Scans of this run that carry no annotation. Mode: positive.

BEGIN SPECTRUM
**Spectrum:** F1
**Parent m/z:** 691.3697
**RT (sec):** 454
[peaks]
691.365 : 1.00
689.550 : 0.02
689.489 : 0.06
688.542 : 0.02
683.950 : 0.02
683.443 : 0.03
681.476 : 0.02
680.978 : 0.06
611.466 : 0.02
591.453 : 0.02
590.424 : 0.02
573.423 : 0.05
572.420 : 0.05
571.417 : 0.20
569.851 : 0.02
309.130 : 0.02
287.146 : 0.02
283.110 : 0.03
239.083 : 0.04
142.939 : 0.03
109.065 : 0.02
97.098 : 0.02
END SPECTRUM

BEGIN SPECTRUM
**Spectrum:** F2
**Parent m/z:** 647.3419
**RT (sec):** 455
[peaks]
647.340 : 1.00
645.429 : 0.04
644.516 : 0.03
568.388 : 0.04
567.440 : 0.06
543.385 : 0.06
527.386 : 0.14
483.369 : 0.04
372.231 : 0.05
371.224 : 0.04
365.132 : 0.06
338.100 : 0.03
337.105 : 0.23
301.136 : 0.04
285.280 : 0.04
265.101 : 0.05
263.241 : 0.06
239.087 : 0.05
195.060 : 0.09
166.091 : 0.04
133.092 : 0.03
126.100 : 0.04
END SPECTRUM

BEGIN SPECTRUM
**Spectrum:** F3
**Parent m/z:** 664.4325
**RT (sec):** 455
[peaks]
662.480 : 0.13
661.475 : 0.08
661.435 : 0.10
658.949 : 0.06
650.458 : 0.07
589.426 : 0.27
585.474 : 0.50
584.470 : 1.00
568.447 : 0.16
567.443 : 0.21
494.697 : 0.05
438.336 : 0.06
366.143 : 0.07
365.132 : 0.16
339.714 : 0.05
325.188 : 0.09
291.278 : 0.05
208.122 : 0.05
205.121 : 0.05
199.112 : 0.05
128.061 : 0.05
118.080 : 0.05
END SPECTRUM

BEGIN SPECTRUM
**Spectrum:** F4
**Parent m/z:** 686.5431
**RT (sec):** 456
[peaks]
686.539 : 1.00
681.479 : 0.02
680.976 : 0.05
670.518 : 0.10
669.512 : 0.15
611.484 : 0.03
605.397 : 0.03
591.429 : 0.03
590.431 : 0.11
589.426 : 0.31
459.276 : 0.04
365.132 : 0.02
353.217 : 0.02
343.318 : 0.05
300.298 : 0.02
299.291 : 0.05
266.170 : 0.02
265.161 : 0.03
265.099 : 0.02
221.138 : 0.03
133.085 : 0.06
107.083 : 0.02
END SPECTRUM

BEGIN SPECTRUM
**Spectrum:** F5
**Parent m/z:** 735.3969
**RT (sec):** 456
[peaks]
735.393 : 1.00
733.522 : 0.01
731.574 : 0.02
661.341 : 0.01
656.508 : 0.02
655.500 : 0.02
647.332 : 0.01
636.472 : 0.01
635.457 : 0.04
634.458 : 0.05
633.454 : 0.01
616.444 : 0.11
615.441 : 0.25
395.289 : 0.01
391.273 : 0.02
365.130 : 0.03
327.130 : 0.02
288.148 : 0.01
287.143 : 0.02
283.112 : 0.03
239.085 : 0.05
142.983 : 0.01
END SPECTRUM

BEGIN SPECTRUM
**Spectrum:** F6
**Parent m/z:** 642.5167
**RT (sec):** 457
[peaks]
642.514 : 1.00
637.952 : 0.04
637.454 : 0.08
636.948 : 0.09
627.483 : 0.06
626.491 : 0.14
625.488 : 0.46
607.479 : 0.03
468.343 : 0.03
415.251 : 0.06
365.134 : 0.04
353.220 : 0.03
343.317 : 0.04
299.293 : 0.07
293.219 : 0.03
265.162 : 0.03
221.135 : 0.08
177.108 : 0.05
133.085 : 0.10
131.164 : 0.02
117.087 : 0.05
97.100 : 0.03
END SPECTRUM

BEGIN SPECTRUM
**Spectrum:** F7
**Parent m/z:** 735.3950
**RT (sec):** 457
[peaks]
735.395 : 1.00
733.473 : 0.03
733.230 : 0.03
655.496 : 0.08
649.345 : 0.03
635.457 : 0.07
634.456 : 0.08
633.443 : 0.04
631.441 : 0.03
617.450 : 0.03
616.444 : 0.10
615.441 : 0.39
571.421 : 0.03
481.385 : 0.03
439.342 : 0.03
419.223 : 0.04
365.132 : 0.04
283.114 : 0.03
242.998 : 0.03
239.087 : 0.04
237.071 : 0.04
195.059 : 0.03
END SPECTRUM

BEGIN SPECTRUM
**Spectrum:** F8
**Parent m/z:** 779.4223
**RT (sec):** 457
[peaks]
779.417 : 1.00
775.587 : 0.04
699.529 : 0.07
679.484 : 0.14
678.481 : 0.21
677.487 : 0.04
661.469 : 0.06
660.471 : 0.22
659.468 : 0.27
615.451 : 0.06
505.407 : 0.03
484.360 : 0.03
439.306 : 0.03
435.307 : 0.04
379.245 : 0.03
367.135 : 0.04
366.149 : 0.03
283.111 : 0.04
277.092 : 0.03
249.136 : 0.03
239.084 : 0.04
231.207 : 0.03
END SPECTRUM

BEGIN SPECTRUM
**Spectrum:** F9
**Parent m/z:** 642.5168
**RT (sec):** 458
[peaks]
642.513 : 1.00
637.438 : 0.05
626.498 : 0.14
625.489 : 0.28
525.319 : 0.07
455.343 : 0.05
415.255 : 0.05
385.804 : 0.05
365.133 : 0.05
364.291 : 0.05
344.324 : 0.06
333.208 : 0.05
311.303 : 0.05
299.294 : 0.07
283.172 : 0.06
274.181 : 0.04
265.165 : 0.09
243.147 : 0.06
226.257 : 0.05
197.084 : 0.04
175.094 : 0.05
109.100 : 0.05
END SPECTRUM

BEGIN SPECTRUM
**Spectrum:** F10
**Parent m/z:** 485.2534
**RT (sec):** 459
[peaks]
485.252 : 1.00
483.338 : 0.06
483.291 : 0.14
470.349 : 0.07
469.344 : 0.08
468.374 : 0.06
467.378 : 0.06
443.224 : 0.07
442.233 : 0.07
441.225 : 0.15
405.356 : 0.08
339.285 : 0.07
313.275 : 0.23
231.122 : 0.16
213.110 : 0.11
209.117 : 0.07
195.068 : 0.06
168.152 : 0.06
151.112 : 0.05
142.935 : 0.07
141.112 : 0.15
111.082 : 0.06
END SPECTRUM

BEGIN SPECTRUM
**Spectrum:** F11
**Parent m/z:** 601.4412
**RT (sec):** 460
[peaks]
601.437 : 1.00
599.494 : 0.27
599.372 : 0.07
598.558 : 0.05
598.487 : 0.27
595.404 : 0.05
593.920 : 0.08
593.422 : 0.09
592.927 : 0.09
499.369 : 0.06
413.337 : 0.05
372.208 : 0.05
371.234 : 0.05
365.135 : 0.24
364.747 : 0.05
305.839 : 0.05
221.138 : 0.07
177.112 : 0.06
175.134 : 0.06
133.086 : 0.05
123.080 : 0.05
95.083 : 0.06
END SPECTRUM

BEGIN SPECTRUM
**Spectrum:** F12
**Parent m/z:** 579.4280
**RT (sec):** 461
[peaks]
579.426 : 1.00
577.365 : 0.06
573.891 : 0.05
571.914 : 0.06
571.413 : 0.16
570.909 : 0.17
569.312 : 0.06
567.282 : 0.05
545.430 : 0.04
311.266 : 0.04
267.154 : 0.06
233.221 : 0.04
221.134 : 0.06
178.113 : 0.04
177.110 : 0.06
136.089 : 0.05
133.085 : 0.15
131.067 : 0.04
129.055 : 0.05
124.076 : 0.04
117.078 : 0.05
102.066 : 0.09
END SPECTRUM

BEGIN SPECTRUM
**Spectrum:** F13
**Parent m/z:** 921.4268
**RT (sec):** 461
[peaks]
921.426 : 1.00
790.989 : 0.12
789.988 : 0.98
678.983 : 0.10
677.974 : 0.75
675.982 : 0.12
657.968 : 0.12
565.963 : 0.40
563.966 : 0.10
545.956 : 0.17
453.948 : 0.14
433.942 : 0.15
341.934 : 0.13
339.939 : 0.11
321.927 : 0.30
319.932 : 0.14
259.934 : 0.09
250.911 : 0.20
245.934 : 0.09
229.924 : 0.15
177.091 : 0.17
105.032 : 0.12
END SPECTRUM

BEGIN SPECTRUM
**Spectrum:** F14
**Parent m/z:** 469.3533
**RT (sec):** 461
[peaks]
469.348 : 1.00
466.411 : 0.06
451.386 : 0.09
451.311 : 0.05
450.388 : 0.15
449.379 : 0.34
433.264 : 0.05
337.095 : 0.05
300.299 : 0.05
258.198 : 0.04
255.271 : 0.04
240.149 : 0.05
239.147 : 0.31
223.143 : 0.05
215.129 : 0.05
195.133 : 0.06
177.113 : 0.06
157.086 : 0.08
133.084 : 0.08
125.128 : 0.05
95.089 : 0.05
89.943 : 0.05
END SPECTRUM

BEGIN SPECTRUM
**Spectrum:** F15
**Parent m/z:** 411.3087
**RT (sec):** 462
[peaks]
411.308 : 1.00
409.273 : 0.05
393.317 : 0.05
351.410 : 0.05
343.027 : 0.04
319.702 : 0.04
317.303 : 0.14
299.138 : 0.05
285.199 : 0.05
281.261 : 0.04
273.161 : 0.04
251.046 : 0.08
187.022 : 0.11
177.088 : 0.12
173.093 : 0.07
159.082 : 0.05
148.019 : 0.04
146.110 : 0.04
141.074 : 0.05
131.080 : 0.05
107.069 : 0.08
105.072 : 0.04
END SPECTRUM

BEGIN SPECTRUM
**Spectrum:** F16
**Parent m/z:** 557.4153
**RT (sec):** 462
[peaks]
557.413 : 1.00
555.464 : 0.04
554.878 : 0.03
554.456 : 0.08
551.881 : 0.05
549.905 : 0.07
549.403 : 0.19
548.899 : 0.29
427.306 : 0.03
373.098 : 0.07
372.098 : 0.06
371.097 : 0.10
333.191 : 0.04
313.273 : 0.04
301.170 : 0.04
299.060 : 0.04
281.055 : 0.03
225.037 : 0.04
177.110 : 0.04
133.086 : 0.09
117.089 : 0.03
102.066 : 0.05
END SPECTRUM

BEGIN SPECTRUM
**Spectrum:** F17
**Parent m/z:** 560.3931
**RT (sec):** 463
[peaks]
560.391 : 0.71
558.418 : 0.58
557.911 : 1.00
557.412 : 0.57
551.879 : 0.09
551.372 : 0.26
549.904 : 0.12
549.396 : 0.20
548.903 : 0.40
543.386 : 0.10
428.255 : 0.10
421.248 : 0.07
391.086 : 0.08
383.733 : 0.07
363.779 : 0.07
337.102 : 0.08
227.163 : 0.12
191.177 : 0.09
177.110 : 0.14
149.100 : 0.07
133.086 : 0.10
107.085 : 0.08
END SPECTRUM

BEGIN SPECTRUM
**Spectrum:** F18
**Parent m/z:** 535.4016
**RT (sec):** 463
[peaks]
535.398 : 1.00
530.873 : 0.04
529.866 : 0.05
529.363 : 0.22
528.389 : 0.06
527.890 : 0.20
527.388 : 0.49
526.886 : 0.59
525.275 : 0.04
518.876 : 0.04
493.331 : 0.07
463.248 : 0.05
414.762 : 0.05
377.213 : 0.06
361.740 : 0.05
317.700 : 0.04
313.307 : 0.04
313.272 : 0.04
177.110 : 0.05
146.098 : 0.04
133.086 : 0.13
124.079 : 0.05
END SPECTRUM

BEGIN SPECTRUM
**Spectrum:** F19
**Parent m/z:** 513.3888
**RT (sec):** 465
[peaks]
513.386 : 1.00
508.352 : 0.06
507.850 : 0.14
507.349 : 0.22
506.381 : 0.04
505.873 : 0.14
505.372 : 0.36
504.872 : 0.73
504.370 : 0.04
481.345 : 0.06
421.245 : 0.04
395.226 : 0.04
392.749 : 0.05
386.300 : 0.03
384.727 : 0.06
384.231 : 0.04
357.342 : 0.05
333.182 : 0.03
177.110 : 0.09
133.085 : 0.12
124.079 : 0.05
102.064 : 0.04
END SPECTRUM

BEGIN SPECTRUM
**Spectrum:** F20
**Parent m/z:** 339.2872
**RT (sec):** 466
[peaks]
339.285 : 1.00
337.103 : 0.83
END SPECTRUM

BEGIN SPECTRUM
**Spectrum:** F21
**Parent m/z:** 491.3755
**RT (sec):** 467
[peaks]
491.373 : 1.00
489.353 : 0.16
486.334 : 0.20
485.837 : 0.42
485.337 : 0.50
484.363 : 0.12
483.858 : 0.40
483.357 : 1.00
482.859 : 0.97
474.847 : 0.13
370.732 : 0.19
317.704 : 0.09
313.305 : 0.12
287.200 : 0.10
254.145 : 0.09
252.163 : 0.09
243.150 : 0.09
193.126 : 0.09
191.176 : 0.13
133.083 : 0.10
124.074 : 0.09
111.071 : 0.09
END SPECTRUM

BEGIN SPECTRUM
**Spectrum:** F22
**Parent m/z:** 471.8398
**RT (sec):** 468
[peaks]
471.837 : 1.00
469.864 : 0.26
469.357 : 0.35
463.826 : 0.41
463.325 : 0.79
462.354 : 0.11
461.849 : 0.10
461.349 : 0.41
460.846 : 0.69
452.835 : 0.09
409.349 : 0.09
351.704 : 0.12
351.198 : 0.12
348.723 : 0.12
341.789 : 0.08
340.705 : 0.08
340.205 : 0.14
329.188 : 0.07
254.143 : 0.08
232.131 : 0.08
210.110 : 0.07
133.085 : 0.13
END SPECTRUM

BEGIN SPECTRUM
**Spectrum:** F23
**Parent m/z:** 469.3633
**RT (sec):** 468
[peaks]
469.358 : 0.61
467.352 : 0.07
463.825 : 0.27
463.324 : 0.55
462.345 : 0.10
461.844 : 0.24
461.349 : 0.41
460.899 : 0.08
460.845 : 1.00
460.336 : 0.06
453.332 : 0.07
452.328 : 0.08
427.320 : 0.08
351.195 : 0.21
349.222 : 0.07
348.718 : 0.15
340.708 : 0.08
340.201 : 0.07
329.195 : 0.06
299.258 : 0.05
133.084 : 0.09
122.063 : 0.05
END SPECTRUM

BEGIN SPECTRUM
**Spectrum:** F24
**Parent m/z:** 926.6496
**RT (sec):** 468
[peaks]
926.642 : 0.53
925.014 : 0.07
924.010 : 0.23
923.016 : 1.00
922.685 : 0.15
922.012 : 0.87
790.992 : 0.10
789.984 : 0.18
679.986 : 0.08
677.973 : 0.14
657.964 : 0.09
655.980 : 0.06
523.958 : 0.06
433.936 : 0.08
431.952 : 0.07
348.975 : 0.07
329.984 : 0.06
322.926 : 0.11
321.925 : 0.20
259.935 : 0.07
247.930 : 0.11
229.922 : 0.08
END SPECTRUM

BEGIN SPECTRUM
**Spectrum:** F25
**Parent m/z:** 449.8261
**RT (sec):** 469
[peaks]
449.821 : 0.57
447.844 : 0.09
447.348 : 0.11
442.814 : 0.09
442.313 : 0.11
441.811 : 0.53
441.310 : 1.00
439.835 : 0.33
439.331 : 0.28
438.830 : 0.46
437.235 : 0.09
430.828 : 0.09
393.212 : 0.09
340.207 : 0.11
329.683 : 0.10
329.190 : 0.40
326.703 : 0.12
318.192 : 0.30
254.142 : 0.12
232.127 : 0.15
177.108 : 0.09
133.087 : 0.11
END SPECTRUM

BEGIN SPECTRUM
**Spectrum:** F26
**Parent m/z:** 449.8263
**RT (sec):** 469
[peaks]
449.823 : 0.41
447.845 : 0.21
447.340 : 0.06
442.817 : 0.08
442.317 : 0.09
441.813 : 0.25
441.310 : 1.00
439.832 : 0.11
439.333 : 0.24
438.828 : 0.26
437.232 : 0.06
388.280 : 0.05
377.208 : 0.05
333.192 : 0.05
329.187 : 0.12
326.715 : 0.05
318.697 : 0.06
318.195 : 0.09
313.306 : 0.06
232.124 : 0.05
188.102 : 0.05
133.084 : 0.14
END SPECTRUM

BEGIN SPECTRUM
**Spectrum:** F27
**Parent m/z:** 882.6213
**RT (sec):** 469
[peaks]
882.618 : 1.00
880.667 : 0.03
879.670 : 0.09
878.672 : 0.14
861.630 : 0.02
613.425 : 0.02
572.398 : 0.02
491.302 : 0.02
459.267 : 0.02
435.265 : 0.02
400.229 : 0.02
399.963 : 0.02
351.180 : 0.02
321.240 : 0.02
256.164 : 0.02
209.078 : 0.02
177.111 : 0.02
169.216 : 0.02
161.084 : 0.02
133.094 : 0.02
129.048 : 0.02
107.085 : 0.02
END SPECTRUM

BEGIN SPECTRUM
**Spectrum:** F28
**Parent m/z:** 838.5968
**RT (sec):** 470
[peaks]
838.595 : 1.00
836.650 : 0.03
835.646 : 0.09
835.512 : 0.02
834.643 : 0.14
818.618 : 0.02
817.627 : 0.01
523.357 : 0.04
END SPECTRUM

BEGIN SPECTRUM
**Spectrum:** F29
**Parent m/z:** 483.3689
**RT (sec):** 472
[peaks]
483.366 : 1.00
480.377 : 0.10
463.311 : 0.07
451.001 : 0.08
445.827 : 0.06
436.372 : 0.14
384.313 : 0.09
383.309 : 0.13
370.327 : 0.06
352.798 : 0.06
271.262 : 0.08
239.147 : 0.07
227.130 : 0.06
195.120 : 0.12
191.181 : 0.08
189.111 : 0.11
177.113 : 0.08
171.099 : 0.07
161.079 : 0.06
146.103 : 0.06
141.112 : 0.12
95.046 : 0.07
END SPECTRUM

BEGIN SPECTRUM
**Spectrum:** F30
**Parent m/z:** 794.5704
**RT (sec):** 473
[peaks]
794.566 : 1.00
791.617 : 0.07
791.498 : 0.03
790.610 : 0.10
773.578 : 0.04
501.294 : 0.02
450.319 : 0.04
449.321 : 0.03
391.306 : 0.02
367.794 : 0.03
366.141 : 0.02
365.139 : 0.03
363.218 : 0.02
337.109 : 0.02
310.236 : 0.03
273.122 : 0.02
246.859 : 0.02
199.062 : 0.02
186.132 : 0.02
159.079 : 0.02
141.112 : 0.02
107.083 : 0.03
END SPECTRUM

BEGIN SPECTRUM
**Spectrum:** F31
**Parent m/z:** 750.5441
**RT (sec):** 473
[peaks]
750.540 : 1.00
748.596 : 0.02
747.587 : 0.08
746.587 : 0.09
730.564 : 0.02
243.119 : 0.01
241.195 : 0.01
END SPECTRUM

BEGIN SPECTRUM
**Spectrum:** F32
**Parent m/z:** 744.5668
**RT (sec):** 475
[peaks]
728.564 : 0.48
727.554 : 0.66
684.528 : 0.27
640.540 : 0.28
629.461 : 0.28
535.355 : 0.31
386.233 : 0.38
385.235 : 1.00
365.290 : 0.28
363.251 : 0.37
357.345 : 0.27
338.114 : 0.37
313.305 : 0.55
292.205 : 0.26
289.195 : 0.29
288.080 : 0.29
283.175 : 0.26
281.194 : 0.27
272.183 : 0.29
233.161 : 0.26
215.165 : 0.33
117.092 : 0.28
END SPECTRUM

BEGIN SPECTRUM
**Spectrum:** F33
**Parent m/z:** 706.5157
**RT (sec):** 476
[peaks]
706.512 : 0.23
703.459 : 0.04
366.137 : 0.21
365.134 : 1.00
END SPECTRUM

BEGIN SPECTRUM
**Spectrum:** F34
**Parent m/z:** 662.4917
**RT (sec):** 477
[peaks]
662.488 : 1.00
660.430 : 0.02
659.537 : 0.05
659.447 : 0.02
658.534 : 0.05
641.510 : 0.06
596.486 : 0.02
500.818 : 0.02
387.209 : 0.02
385.228 : 0.03
359.341 : 0.02
337.102 : 0.04
327.218 : 0.03
312.294 : 0.02
227.131 : 0.02
221.152 : 0.02
175.131 : 0.04
173.117 : 0.02
171.099 : 0.02
163.132 : 0.02
155.129 : 0.02
149.054 : 0.02
END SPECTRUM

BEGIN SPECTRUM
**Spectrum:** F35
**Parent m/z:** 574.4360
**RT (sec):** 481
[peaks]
574.436 : 1.00
571.384 : 0.30
560.399 : 0.28
547.363 : 0.29
539.517 : 0.29
537.372 : 0.33
536.427 : 0.32
529.510 : 0.29
527.988 : 0.32
428.345 : 0.27
365.132 : 0.41
355.792 : 0.28
349.353 : 0.34
347.219 : 0.30
303.220 : 0.28
275.054 : 0.30
257.160 : 0.28
256.189 : 0.28
213.112 : 0.28
175.032 : 0.27
141.113 : 0.29
128.070 : 0.27
END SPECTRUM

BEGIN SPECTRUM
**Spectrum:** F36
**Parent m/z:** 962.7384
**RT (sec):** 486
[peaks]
962.732 : 1.00
958.980 : 0.02
950.607 : 0.02
945.696 : 0.06
763.995 : 0.03
645.647 : 0.02
602.927 : 0.03
591.321 : 0.03
573.317 : 0.02
539.420 : 0.02
337.110 : 0.02
289.234 : 0.04
273.066 : 0.03
247.181 : 0.02
244.093 : 0.02
231.194 : 0.12
175.140 : 0.02
174.157 : 0.03
173.151 : 0.06
117.090 : 0.04
115.111 : 0.05
90.062 : 0.02
END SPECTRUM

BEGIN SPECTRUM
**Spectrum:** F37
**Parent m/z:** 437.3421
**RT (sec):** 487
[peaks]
437.341 : 1.00
435.340 : 0.07
420.373 : 0.05
419.375 : 0.05
399.748 : 0.04
332.236 : 0.03
253.189 : 0.04
251.140 : 0.05
225.125 : 0.03
219.172 : 0.03
201.185 : 0.04
197.131 : 0.08
173.131 : 0.08
145.105 : 0.05
143.079 : 0.06
131.084 : 0.04
127.077 : 0.03
119.085 : 0.06
117.071 : 0.04
106.001 : 0.03
105.072 : 0.06
91.051 : 0.07
END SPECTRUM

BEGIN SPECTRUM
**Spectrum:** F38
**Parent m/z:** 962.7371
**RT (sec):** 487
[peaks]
962.733 : 1.00
959.701 : 0.04
946.692 : 0.03
927.673 : 0.03
556.654 : 0.04
535.376 : 0.03
505.347 : 0.03
463.358 : 0.03
405.330 : 0.05
365.126 : 0.03
325.121 : 0.03
315.217 : 0.03
309.277 : 0.03
289.185 : 0.03
279.224 : 0.03
233.177 : 0.04
231.195 : 0.05
223.096 : 0.03
174.151 : 0.03
173.154 : 0.04
117.090 : 0.06
115.112 : 0.03
END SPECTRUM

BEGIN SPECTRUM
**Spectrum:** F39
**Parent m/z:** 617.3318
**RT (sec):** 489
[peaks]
617.327 : 1.00
615.805 : 0.04
615.454 : 0.04
614.477 : 0.04
585.442 : 0.04
563.915 : 0.04
538.461 : 0.05
537.369 : 0.06
535.276 : 0.04
514.384 : 0.06
505.791 : 0.04
497.381 : 0.09
317.243 : 0.04
265.119 : 0.04
239.244 : 0.04
239.087 : 0.04
231.176 : 0.04
209.121 : 0.04
195.057 : 0.04
167.102 : 0.04
151.030 : 0.06
149.015 : 0.04
END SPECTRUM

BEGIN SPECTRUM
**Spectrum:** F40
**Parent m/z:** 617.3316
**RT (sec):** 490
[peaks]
617.329 : 1.00
539.464 : 0.03
538.467 : 0.05
537.423 : 0.04
537.377 : 0.04
513.378 : 0.05
498.371 : 0.04
497.376 : 0.11
287.141 : 0.04
287.042 : 0.03
283.109 : 0.04
265.105 : 0.04
249.135 : 0.03
241.144 : 0.03
239.085 : 0.04
237.072 : 0.06
221.074 : 0.05
201.168 : 0.03
186.018 : 0.03
155.181 : 0.03
142.939 : 0.07
117.087 : 0.03
END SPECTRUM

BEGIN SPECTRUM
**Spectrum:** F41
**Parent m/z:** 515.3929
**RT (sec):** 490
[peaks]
515.390 : 1.00
513.367 : 0.04
513.260 : 0.07
496.193 : 0.04
449.212 : 0.04
393.330 : 0.05
365.165 : 0.04
365.119 : 0.06
337.311 : 0.04
321.289 : 0.05
315.175 : 0.04
293.168 : 0.04
288.283 : 0.04
255.121 : 0.04
241.136 : 0.04
193.173 : 0.04
177.089 : 0.05
169.084 : 0.05
141.115 : 0.04
141.088 : 0.04
117.089 : 0.04
111.980 : 0.04
END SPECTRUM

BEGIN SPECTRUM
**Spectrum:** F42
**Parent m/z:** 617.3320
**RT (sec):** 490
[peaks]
617.330 : 1.00
577.379 : 0.03
563.908 : 0.04
550.293 : 0.03
538.470 : 0.07
537.432 : 0.06
537.384 : 0.05
513.378 : 0.08
497.374 : 0.19
361.270 : 0.05
329.156 : 0.04
283.111 : 0.03
265.103 : 0.04
239.087 : 0.05
237.070 : 0.03
212.977 : 0.03
195.059 : 0.10
182.072 : 0.03
155.110 : 0.03
142.935 : 0.07
131.071 : 0.03
123.044 : 0.04
END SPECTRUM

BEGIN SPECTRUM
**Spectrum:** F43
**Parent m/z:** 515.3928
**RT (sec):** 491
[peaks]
515.390 : 1.00
512.441 : 0.07
512.395 : 0.05
495.418 : 0.05
467.300 : 0.05
464.823 : 0.05
366.130 : 0.05
365.140 : 0.06
351.217 : 0.08
342.313 : 0.05
339.285 : 0.06
328.247 : 0.05
307.148 : 0.05
283.171 : 0.06
249.154 : 0.05
241.155 : 0.06
237.148 : 0.06
198.123 : 0.08
191.164 : 0.08
178.101 : 0.06
177.092 : 0.14
105.066 : 0.06
END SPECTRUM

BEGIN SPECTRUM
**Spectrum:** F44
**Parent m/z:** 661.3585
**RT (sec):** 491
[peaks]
661.356 : 1.00
659.469 : 0.06
607.493 : 0.03
581.381 : 0.04
542.412 : 0.05
541.403 : 0.21
521.862 : 0.03
508.411 : 0.03
507.410 : 0.03
497.389 : 0.03
468.375 : 0.03
365.135 : 0.04
295.227 : 0.02
284.122 : 0.03
263.205 : 0.02
243.117 : 0.04
239.083 : 0.05
215.095 : 0.03
195.061 : 0.03
146.100 : 0.03
145.098 : 0.03
142.936 : 0.04
END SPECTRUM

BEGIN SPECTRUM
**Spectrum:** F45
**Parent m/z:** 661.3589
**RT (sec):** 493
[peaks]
661.356 : 1.00
659.479 : 0.07
653.447 : 0.02
651.465 : 0.02
650.966 : 0.02
581.463 : 0.01
581.399 : 0.02
557.398 : 0.02
542.411 : 0.06
541.406 : 0.12
467.382 : 0.02
365.138 : 0.02
309.125 : 0.02
287.142 : 0.02
283.109 : 0.01
265.101 : 0.02
239.083 : 0.02
195.055 : 0.02
189.105 : 0.01
177.113 : 0.01
142.937 : 0.04
107.006 : 0.01
END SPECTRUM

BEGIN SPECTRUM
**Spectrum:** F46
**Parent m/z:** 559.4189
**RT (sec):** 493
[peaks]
559.416 : 1.00
512.343 : 0.10
511.846 : 0.09
511.334 : 0.11
509.852 : 0.10
509.358 : 0.08
508.858 : 0.13
501.847 : 0.08
500.348 : 0.13
480.325 : 0.10
355.346 : 0.08
345.140 : 0.08
320.681 : 0.09
315.235 : 0.08
314.269 : 0.09
272.157 : 0.11
231.155 : 0.08
207.142 : 0.08
159.122 : 0.08
155.177 : 0.08
142.115 : 0.08
133.090 : 0.08
END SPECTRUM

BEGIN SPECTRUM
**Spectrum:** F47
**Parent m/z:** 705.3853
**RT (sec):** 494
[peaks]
705.381 : 1.00
605.449 : 0.03
604.449 : 0.03
603.449 : 0.02
587.438 : 0.01
586.433 : 0.08
585.432 : 0.19
541.410 : 0.02
366.139 : 0.05
365.135 : 0.32
287.143 : 0.01
265.099 : 0.02
243.124 : 0.02
239.086 : 0.03
END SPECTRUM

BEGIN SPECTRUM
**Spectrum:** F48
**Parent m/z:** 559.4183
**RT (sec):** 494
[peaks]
559.417 : 1.00
556.471 : 0.08
512.840 : 0.07
511.333 : 0.20
509.861 : 0.11
509.350 : 0.10
508.850 : 0.07
501.847 : 0.07
498.174 : 0.06
480.400 : 0.06
455.337 : 0.06
407.324 : 0.07
395.237 : 0.09
387.771 : 0.06
295.221 : 0.06
272.258 : 0.07
256.234 : 0.06
189.122 : 0.07
155.177 : 0.06
142.119 : 0.06
133.083 : 0.07
105.072 : 0.07
END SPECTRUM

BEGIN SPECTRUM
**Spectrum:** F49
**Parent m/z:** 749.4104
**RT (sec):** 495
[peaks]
749.409 : 1.00
747.613 : 0.01
669.440 : 0.01
649.474 : 0.06
648.473 : 0.08
647.470 : 0.03
631.467 : 0.02
630.462 : 0.13
629.459 : 0.30
585.434 : 0.01
453.366 : 0.01
355.316 : 0.01
309.271 : 0.01
309.121 : 0.01
283.109 : 0.02
239.084 : 0.03
231.194 : 0.02
END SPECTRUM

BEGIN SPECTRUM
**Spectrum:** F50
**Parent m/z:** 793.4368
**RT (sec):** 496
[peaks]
793.435 : 1.00
791.575 : 0.03
789.568 : 0.01
713.543 : 0.01
706.387 : 0.02
694.509 : 0.03
693.501 : 0.06
692.497 : 0.13
691.498 : 0.05
675.494 : 0.03
674.491 : 0.12
673.483 : 0.29
630.455 : 0.02
595.380 : 0.01
586.441 : 0.02
497.376 : 0.03
465.320 : 0.01
449.318 : 0.02
331.172 : 0.01
283.116 : 0.02
244.140 : 0.01
197.142 : 0.01
END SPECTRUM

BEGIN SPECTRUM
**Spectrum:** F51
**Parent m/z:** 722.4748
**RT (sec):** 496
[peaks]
719.464 : 0.04
647.468 : 0.29
645.537 : 0.04
644.518 : 0.05
643.515 : 0.50
642.513 : 1.00
626.513 : 0.05
625.485 : 0.11
381.117 : 0.06
END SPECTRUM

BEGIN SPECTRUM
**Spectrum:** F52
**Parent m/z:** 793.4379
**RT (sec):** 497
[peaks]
793.435 : 1.00
791.589 : 0.02
713.533 : 0.02
705.389 : 0.02
694.506 : 0.03
693.501 : 0.07
692.495 : 0.09
691.492 : 0.03
689.485 : 0.01
675.489 : 0.04
674.489 : 0.12
673.482 : 0.32
629.456 : 0.02
586.437 : 0.02
497.374 : 0.01
448.315 : 0.02
365.132 : 0.03
239.078 : 0.01
END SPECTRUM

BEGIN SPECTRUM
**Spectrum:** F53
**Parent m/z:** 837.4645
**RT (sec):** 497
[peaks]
837.460 : 1.00
835.597 : 0.02
757.573 : 0.01
750.400 : 0.04
749.412 : 0.04
739.530 : 0.01
738.539 : 0.02
737.526 : 0.11
736.521 : 0.09
735.525 : 0.02
719.520 : 0.03
718.514 : 0.10
717.512 : 0.22
716.147 : 0.01
673.482 : 0.01
630.456 : 0.02
629.469 : 0.02
317.296 : 0.01
287.136 : 0.01
187.109 : 0.01
169.123 : 0.01
153.086 : 0.01
END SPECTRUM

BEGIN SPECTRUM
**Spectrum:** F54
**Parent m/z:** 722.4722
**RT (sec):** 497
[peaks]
719.476 : 0.05
647.466 : 0.18
644.522 : 0.10
643.517 : 0.45
642.513 : 1.00
626.489 : 0.05
625.484 : 0.08
381.116 : 0.04
END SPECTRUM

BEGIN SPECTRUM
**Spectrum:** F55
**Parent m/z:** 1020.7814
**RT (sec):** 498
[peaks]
1020.775 : 1.00
1004.750 : 0.07
1003.749 : 0.04
927.592 : 0.06
882.489 : 0.04
881.494 : 0.05
793.432 : 0.05
774.804 : 0.03
680.471 : 0.03
405.324 : 0.03
366.241 : 0.03
355.091 : 0.03
327.761 : 0.03
322.167 : 0.03
309.224 : 0.04
289.237 : 0.05
285.068 : 0.04
270.084 : 0.03
231.191 : 0.06
175.131 : 0.03
174.157 : 0.06
173.156 : 0.05
END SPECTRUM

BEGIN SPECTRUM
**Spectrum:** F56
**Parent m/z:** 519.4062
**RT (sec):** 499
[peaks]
519.401 : 0.78
517.373 : 0.15
513.873 : 0.30
513.366 : 0.76
512.390 : 0.14
511.888 : 0.20
511.394 : 1.00
510.890 : 0.74
328.257 : 0.12
301.208 : 0.12
289.233 : 0.12
272.700 : 0.18
269.717 : 0.34
261.209 : 0.11
243.173 : 0.23
233.171 : 0.12
231.193 : 0.51
214.154 : 0.16
177.088 : 0.14
175.129 : 0.17
173.153 : 0.41
115.111 : 0.42
END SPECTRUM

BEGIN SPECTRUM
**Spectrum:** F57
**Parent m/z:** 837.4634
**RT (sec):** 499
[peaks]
837.460 : 1.00
835.611 : 0.03
833.594 : 0.02
793.432 : 0.02
757.571 : 0.02
749.414 : 0.02
738.538 : 0.03
737.528 : 0.05
736.526 : 0.14
735.522 : 0.05
719.512 : 0.04
718.517 : 0.14
717.510 : 0.23
673.490 : 0.02
629.448 : 0.02
493.340 : 0.02
309.131 : 0.02
287.144 : 0.02
283.113 : 0.02
239.084 : 0.02
195.065 : 0.01
151.035 : 0.02
END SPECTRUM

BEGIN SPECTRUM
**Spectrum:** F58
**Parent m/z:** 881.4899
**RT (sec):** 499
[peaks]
881.487 : 1.00
879.640 : 0.05
878.568 : 0.03
793.442 : 0.05
782.543 : 0.03
781.558 : 0.09
780.560 : 0.14
779.552 : 0.07
763.542 : 0.05
762.546 : 0.12
761.536 : 0.25
750.403 : 0.04
749.404 : 0.04
690.977 : 0.03
588.352 : 0.03
585.445 : 0.04
443.341 : 0.03
440.364 : 0.05
287.146 : 0.03
207.065 : 0.03
183.098 : 0.03
151.032 : 0.03
END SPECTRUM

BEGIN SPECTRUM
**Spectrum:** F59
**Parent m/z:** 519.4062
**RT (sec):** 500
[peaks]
519.403 : 0.82
516.258 : 0.15
514.372 : 0.17
513.872 : 0.43
513.367 : 0.45
512.885 : 0.21
512.379 : 0.20
511.898 : 0.24
511.395 : 0.60
510.890 : 1.00
459.344 : 0.15
359.253 : 0.13
330.235 : 0.19
299.243 : 0.12
298.738 : 0.22
270.221 : 0.21
269.723 : 0.41
233.171 : 0.14
177.090 : 0.42
173.153 : 0.36
118.093 : 0.13
115.111 : 0.31
END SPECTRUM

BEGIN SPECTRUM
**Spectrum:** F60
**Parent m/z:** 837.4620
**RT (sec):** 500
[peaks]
837.461 : 1.00
835.609 : 0.08
756.507 : 0.03
737.528 : 0.09
736.528 : 0.15
735.512 : 0.10
718.519 : 0.14
717.507 : 0.32
676.975 : 0.04
666.470 : 0.04
549.356 : 0.04
521.226 : 0.04
397.398 : 0.03
333.237 : 0.04
307.981 : 0.03
307.158 : 0.03
301.087 : 0.04
283.110 : 0.03
217.152 : 0.03
215.065 : 0.06
209.133 : 0.04
204.123 : 0.04
END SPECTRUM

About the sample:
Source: Homo sapiens
Acquired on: maXis
Study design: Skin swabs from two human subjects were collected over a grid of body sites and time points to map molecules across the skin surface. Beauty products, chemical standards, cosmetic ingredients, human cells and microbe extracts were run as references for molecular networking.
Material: skin swab
Project: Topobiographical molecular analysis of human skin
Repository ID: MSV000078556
